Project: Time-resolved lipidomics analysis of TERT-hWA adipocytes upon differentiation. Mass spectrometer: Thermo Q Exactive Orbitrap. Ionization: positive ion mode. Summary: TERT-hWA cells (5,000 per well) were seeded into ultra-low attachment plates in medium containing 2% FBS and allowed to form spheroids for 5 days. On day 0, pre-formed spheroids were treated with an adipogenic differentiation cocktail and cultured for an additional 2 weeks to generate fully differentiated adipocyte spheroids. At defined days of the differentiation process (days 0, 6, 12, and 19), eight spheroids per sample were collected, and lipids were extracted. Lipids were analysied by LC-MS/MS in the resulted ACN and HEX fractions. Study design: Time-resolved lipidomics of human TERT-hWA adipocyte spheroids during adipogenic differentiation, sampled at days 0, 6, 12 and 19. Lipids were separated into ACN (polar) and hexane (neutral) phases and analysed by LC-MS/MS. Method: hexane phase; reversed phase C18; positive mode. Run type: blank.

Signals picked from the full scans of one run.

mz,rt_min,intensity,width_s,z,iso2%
777.5690,10.68,1.4e5,16,-,-
889.3965,10.68,1.4e5,11,-,-
749.5387,10.68,1.3e5,13,-,-
551.3063,10.68,9.0e4,13,-,-
310.9128,10.68,7.1e4,30,-,-
742.7608,10.68,6.6e4,51,-,-
332.3314,10.68,6.3e4,73,-,-
359.8591,10.68,5.7e4,363,-,-
567.8920,10.68,5.5e4,62,-,-
429.3190,10.68,5.2e4,35,-,-
304.3001,10.68,4.7e4,137,-,-
303.2896,10.68,4.4e4,81,-,-
685.4843,10.72,9.7e4,19,-,-
835.5235,10.72,8.1e4,19,-,-
763.5527,10.72,6.8e4,19,-,-
489.3949,10.72,6.4e4,14,-,-
528.4990,10.72,6.0e4,67,-,-
877.5731,10.72,5.9e4,19,-,-
462.1472,10.72,5.8e4,59,-,-
362.7592,10.72,4.1e4,57,-,-
497.4249,10.72,4.0e4,142,-,-
368.2648,10.72,3.2e4,35,-,-
668.6202,10.77,5.9e4,27,-,-
849.6019,10.86,8.6e4,11,1,-
272.9446,10.86,4.2e4,121,-,-
324.2374,10.86,3.6e4,51,-,-
566.4789,10.90,9.6e4,11,-,-
494.8309,10.90,5.0e4,126,-,-
571.4352,10.90,4.7e4,19,-,-
256.8506,10.90,4.2e4,22,-,-
432.2811,10.90,3.2e4,56,-,-
533.4554,10.95,7.9e4,22,-,-
594.5109,10.95,4.9e4,19,-,-
480.3540,10.95,4.6e4,46,-,-
312.2530,10.95,4.5e4,124,-,-
572.8476,10.95,3.7e4,62,-,-
422.3846,10.95,3.4e4,13,-,-
1073.3097,10.99,1.3e5,11,1,-
1072.3090,10.99,1.2e5,11,-,-
304.1757,10.99,2.8e4,32,-,-
269.0745,11.04,5.0e4,126,-,-
332.8401,11.04,4.3e4,121,-,-
672.7778,11.04,4.0e4,118,-,-
615.4879,11.04,3.9e4,51,-,-
371.8851,11.04,2.8e4,43,-,-
560.4714,11.08,1.3e5,13,-,-
553.3698,11.08,7.1e4,13,-,-
518.5151,11.08,6.8e4,19,-,-
576.5571,11.08,5.6e4,14,-,-
313.1621,11.08,3.6e4,43,-,-
261.1312,11.08,3.0e4,46,-,-
389.3460,11.08,3.0e4,19,-,-
624.5207,11.13,1.3e5,16,-,-
629.4785,11.13,8.0e4,13,-,-
590.5153,11.13,7.3e4,11,-,-
598.5051,11.13,4.6e4,19,-,-
284.1861,11.13,3.3e4,40,-,-
294.1918,11.13,3.3e4,51,-,-
421.8891,11.13,3.2e4,97,-,-
380.2799,11.13,3.2e4,46,-,-
406.3298,11.13,3.0e4,19,-,-
567.4392,11.17,1.1e5,16,1,-
562.4844,11.17,1.0e5,13,-,-
252.2172,11.17,4.3e4,124,-,-
586.4532,11.17,3.9e4,13,-,-
562.8188,11.17,3.7e4,70,-,-
601.4217,11.17,3.4e4,11,-,-
630.8062,11.17,3.2e4,27,-,-
489.8769,11.17,2.9e4,51,-,-
434.7810,11.17,2.8e4,30,-,-
376.0603,11.22,7.3e4,126,-,-
513.3715,11.22,5.6e4,113,-,-
378.3581,11.22,4.4e4,279,-,-
253.1420,11.22,2.8e4,54,-,-
741.5654,11.26,4.6e4,13,-,-
736.6095,11.26,4.4e4,16,-,-
265.1426,11.26,2.7e4,21,-,-
408.2304,11.31,8.7e4,365,-,-
762.8198,11.31,4.0e4,121,-,-
362.7596,11.31,3.2e4,13,-,-
497.2588,11.31,3.2e4,32,-,-
845.8010,11.31,2.6e4,21,-,-
505.3642,11.35,7.2e4,298,-,-
296.2434,11.35,6.0e4,121,-,-
715.5494,11.35,3.1e4,13,-,-
400.2334,11.35,2.7e4,21,-,-
366.2643,11.35,2.7e4,21,-,-
548.5051,11.40,1.6e5,16,1,-
644.4952,11.40,6.0e4,124,-,-
280.8380,11.40,3.4e4,67,-,-
334.2226,11.40,2.5e4,19,-,-
643.4923,11.44,6.9e4,13,-,-
529.4623,11.44,6.0e4,24,-,-
417.3777,11.44,4.6e4,228,-,-
567.4184,11.44,4.4e4,24,-,-
738.6252,11.44,4.3e4,11,-,-
422.3849,11.44,3.0e4,27,-,-
295.1518,11.44,2.8e4,27,-,-
304.8946,11.44,2.7e4,19,-,-
374.0633,11.48,1.9e5,129,1,-
